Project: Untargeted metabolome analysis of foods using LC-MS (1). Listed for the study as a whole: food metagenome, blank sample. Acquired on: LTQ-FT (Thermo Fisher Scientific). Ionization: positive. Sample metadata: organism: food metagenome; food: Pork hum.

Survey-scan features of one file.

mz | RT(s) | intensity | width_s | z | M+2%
487.078 | 894 | 3.1e4 | 76 | - | -
227.125 | 894 | 1.3e4 | 41 | - | -
1120.605 | 898 | 1.8e4 | 80 | - | -
217.154 | 898 | 1.4e4 | 64 | - | -
1122.358 | 898 | 1.3e4 | 19 | - | -
649.131 | 898 | 1.3e4 | 53 | - | -
427.076 | 902 | 1.3e4 | 46 | - | -
654.242 | 907 | 1.7e4 | 90 | - | -
462.217 | 907 | 1.3e4 | 76 | - | -
365.104 | 913 | 1.6e4 | 92 | - | -
1015.329 | 919 | 5.9e4 | 61 | 1 | -
612.642 | 919 | 1.4e4 | 72 | - | -
993.351 | 922 | 6.0e4 | 71 | 1 | -
831.285 | 938 | 2.6e4 | 63 | - | -
562.070 | 940 | 1.3e4 | 60 | - | -
967.406 | 953 | 1.3e4 | 42 | - | -
853.272 | 972 | 1.4e4 | 61 | - | -
1177.391 | 975 | 1.7e4 | 16 | - | -
769.208 | 977 | 1.5e4 | 67 | - | -
324.058 | 993 | 5.5e4 | 35 | 1 | -
668.188 | 996 | 2.3e4 | 30 | - | -
1177.388 | 1005 | 1.7e4 | 23 | 1 | -
959.678 | 1005 | 1.5e4 | 76 | - | -
750.202 | 1007 | 1.4e4 | 26 | - | -
1155.400 | 1010 | 2.8e4 | 67 | 1 | -
391.283 | 1038 | 1.6e4 | 239 | - | -
324.058 | 1071 | 3.9e4 | 20 | - | -
668.187 | 1074 | 2.2e4 | 20 | - | -
695.132 | 1079 | 2.6e4 | 15 | - | -
370.052 | 1079 | 2.0e4 | 24 | - | -
692.197 | 1082 | 2.8e4 | 18 | 1 | -
517.716 | 1082 | 1.4e4 | 21 | - | -
714.184 | 1084 | 3.6e4 | 24 | - | -
507.191 | 1098 | 6.0e4 | 244 | 1 | -
549.199 | 1098 | 1.7e4 | 78 | - | -
346.142 | 1098 | 1.6e4 | 229 | - | -
851.320 | 1100 | 1.3e4 | 79 | - | -
669.243 | 1103 | 3.4e4 | 87 | 1 | -
387.146 | 1103 | 2.3e4 | 73 | - | -
831.291 | 1105 | 2.7e4 | 99 | - | -
689.268 | 1108 | 4.9e4 | 82 | 1 | -
531.133 | 1119 | 1.3e5 | 22 | - | -
715.167 | 1119 | 8.3e4 | 10 | - | -
612.642 | 1127 | 6.9e4 | 24 | - | -
964.819 | 1131 | 1.2e5 | 20 | - | -
708.193 | 1131 | 1.1e5 | 24 | - | -
562.950 | 1131 | 1.0e5 | 20 | - | -
614.737 | 1131 | 9.3e4 | 20 | - | -
561.189 | 1131 | 8.5e4 | 27 | - | -
675.750 | 1131 | 7.8e4 | 28 | - | -
560.317 | 1131 | 7.0e4 | 12 | - | -
748.641 | 1131 | 6.8e4 | 28 | - | -
563.833 | 1131 | 6.1e4 | 24 | - | -
967.411 | 1131 | 6.1e4 | 27 | - | -
615.793 | 1131 | 5.1e4 | 24 | - | -
560.756 | 1131 | 3.6e4 | 36 | - | -
982.160 | 1135 | 1.5e5 | 12 | - | -
750.200 | 1135 | 5.0e4 | 31 | - | -
519.215 | 1135 | 4.8e4 | 24 | - | -
520.713 | 1135 | 4.5e4 | 36 | - | -
483.073 | 1135 | 3.1e4 | 35 | - | -
528.219 | 1135 | 3.0e4 | 16 | - | -
612.212 | 1139 | 9.0e4 | 23 | - | -
132.102 | 1139 | 5.1e4 | 15 | - | -
998.150 | 1139 | 4.8e4 | 12 | - | -
638.284 | 1143 | 1.1e5 | 11 | - | -
499.581 | 1143 | 1.7e4 | 19 | - | -
861.272 | 1156 | 2.2e5 | 11 | - | -
775.270 | 1156 | 2.2e5 | 14 | 1 | -
797.252 | 1156 | 1.1e5 | 14 | 1 | -
453.122 | 1156 | 8.4e4 | 14 | - | -
657.244 | 1156 | 3.5e4 | 14 | - | -
663.246 | 1156 | 3.0e4 | 10 | - | -
241.154 | 1156 | 2.9e4 | 27 | - | -
578.198 | 1156 | 2.9e4 | 14 | - | -
544.199 | 1156 | 2.4e4 | 10 | - | -
573.143 | 1158 | 7.3e4 | 10 | - | -
233.113 | 1158 | 5.9e4 | 17 | - | -
577.243 | 1158 | 3.2e4 | 12 | - | -
227.113 | 1158 | 1.4e4 | 26 | - | -
591.258 | 1158 | 1.3e4 | 20 | - | -
346.142 | 1158 | 1.3e4 | 33 | - | -
446.151 | 1161 | 6.1e4 | 15 | - | -
311.123 | 1161 | 5.8e4 | 12 | - | -
247.128 | 1161 | 5.5e4 | 17 | - | -
362.165 | 1161 | 4.2e4 | 29 | - | -
589.138 | 1161 | 4.0e4 | 9 | - | -
754.252 | 1161 | 3.8e4 | 15 | - | -
492.192 | 1161 | 2.8e4 | 29 | - | -
529.172 | 1161 | 2.7e4 | 27 | - | -
711.251 | 1164 | 8.2e4 | 34 | - | -
669.242 | 1164 | 3.0e4 | 29 | - | -
205.068 | 1164 | 2.4e4 | 32 | - | -
831.293 | 1164 | 1.7e4 | 26 | - | -
443.117 | 1164 | 1.4e4 | 23 | - | -
524.219 | 1164 | 1.3e4 | 12 | - | -
583.232 | 1167 | 5.7e4 | 12 | - | -
294.154 | 1167 | 2.5e4 | 30 | - | -
689.271 | 1167 | 2.4e4 | 18 | - | -
368.124 | 1167 | 1.8e4 | 29 | - | -
